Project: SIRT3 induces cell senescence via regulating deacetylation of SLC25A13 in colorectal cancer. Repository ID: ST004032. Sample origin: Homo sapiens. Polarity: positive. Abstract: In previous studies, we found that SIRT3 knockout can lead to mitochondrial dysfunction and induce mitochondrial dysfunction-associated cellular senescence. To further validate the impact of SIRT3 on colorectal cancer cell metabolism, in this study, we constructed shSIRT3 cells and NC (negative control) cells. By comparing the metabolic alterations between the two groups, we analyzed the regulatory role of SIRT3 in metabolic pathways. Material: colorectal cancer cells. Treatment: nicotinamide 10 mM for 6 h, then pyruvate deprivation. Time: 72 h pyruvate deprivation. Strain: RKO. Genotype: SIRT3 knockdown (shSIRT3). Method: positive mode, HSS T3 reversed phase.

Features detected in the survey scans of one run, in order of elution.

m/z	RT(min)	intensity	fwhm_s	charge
248.2208	8.41	4.9e5	4	-
300.2154	8.43	2.4e6	4	1
211.1431	8.43	1.5e6	5	-
167.0365	8.43	1.4e6	5	-
303.1899	8.43	1.3e6	8	-
406.1622	8.43	1.0e6	5	-
333.1639	8.43	4.3e5	5	-
357.2127	8.44	3.7e6	5	2
460.2519	8.44	2.9e6	5	1
432.2781	8.44	1.5e6	4	-
308.0514	8.44	1.2e6	6	-
278.0679	8.44	1.1e6	6	-
318.1434	8.44	9.2e5	4	-
713.4178	8.44	8.7e5	4	-
244.0804	8.44	8.4e5	5	-
219.1118	8.44	8.4e5	4	-
311.1256	8.44	6.1e5	6	-
521.1346	8.44	4.9e5	4	-
309.8545	8.44	4.3e5	4	-
160.0961	8.46	3.0e6	4	-
295.1274	8.46	1.4e6	4	-
320.6984	8.46	9.8e5	13	2
404.1102	8.46	8.7e5	4	-
779.5148	8.48	2.1e6	10	-
714.5551	8.48	1.6e6	12	3
659.8209	8.48	1.4e6	9	-
659.7440	8.48	1.2e6	6	-
857.3653	8.48	1.1e6	6	-
190.1218	8.48	8.1e5	4	-
769.1466	8.48	8.0e5	5	-
449.2041	8.48	7.9e5	4	-
779.8787	8.48	7.7e5	8	-
335.1610	8.48	6.3e5	9	-
769.2380	8.48	5.9e5	6	-
301.1869	8.48	4.5e5	4	-
651.1258	8.48	4.1e5	12	-
660.1298	8.48	4.1e5	5	-
651.2033	8.48	4.0e5	17	-
779.9699	8.48	3.8e5	8	-
230.0446	8.49	2.5e6	5	-
150.0577	8.49	2.5e6	4	-
216.0857	8.49	1.9e6	7	-
779.6056	8.49	1.8e6	8	-
479.1783	8.49	1.6e6	5	1
714.6387	8.49	1.6e6	11	-
779.6966	8.49	1.5e6	7	-
714.7224	8.49	1.5e6	8	-
174.0575	8.49	1.3e6	4	-
476.3043	8.49	1.1e6	5	-
104.0528	8.49	1.0e6	4	-
857.4654	8.49	1.0e6	9	-
133.0312	8.49	9.3e5	4	-
857.2657	8.49	9.0e5	11	2
705.1357	8.49	7.9e5	9	-
714.4716	8.49	7.5e5	12	2
659.9756	8.49	7.3e5	6	-
659.5899	8.49	7.3e5	8	-
705.2184	8.49	7.0e5	8	-
167.0808	8.49	6.8e5	5	-
650.8949	8.49	6.7e5	5	-
857.1647	8.49	6.3e5	14	2
360.2109	8.49	6.0e5	10	-
705.3852	8.49	5.8e5	10	-
704.9678	8.49	4.9e5	8	3
660.0521	8.49	4.8e5	10	-
769.4203	8.49	4.6e5	9	-
845.9604	8.49	4.3e5	10	-
420.7244	8.51	4.8e6	4	2
241.1082	8.51	2.4e6	5	-
279.1689	8.51	2.3e6	5	1
714.8055	8.51	1.6e6	7	-
198.0752	8.51	1.3e6	6	-
199.0567	8.51	1.2e6	4	-
659.6670	8.51	1.2e6	8	-
190.0524	8.51	1.1e6	6	-
705.0521	8.51	9.3e5	9	-
840.4412	8.51	8.5e5	4	-
659.8988	8.51	8.3e5	7	-
330.2257	8.51	8.3e5	4	-
857.5659	8.51	7.3e5	15	-
146.0361	8.51	7.1e5	4	-
166.0492	8.51	7.0e5	5	-
206.1166	8.51	5.9e5	4	-
651.0482	8.51	5.9e5	10	-
715.0564	8.51	5.8e5	6	-
481.2091	8.51	5.1e5	4	-
245.1273	8.51	4.7e5	4	-
141.0904	8.51	4.6e5	16	-
650.9713	8.51	4.3e5	12	-
952.4049	8.51	3.9e5	11	-
769.5104	8.51	3.9e5	10	-
154.1219	8.52	1.7e6	4	-
779.7873	8.52	1.1e6	7	-
190.0887	8.52	9.9e5	7	-
340.2577	8.52	9.4e5	5	-
320.9493	8.52	6.4e5	13	-
440.1463	8.52	5.6e5	13	-
437.6041	8.52	5.0e5	4	-
769.0547	8.52	4.6e5	14	-
846.1614	8.52	4.0e5	9	-
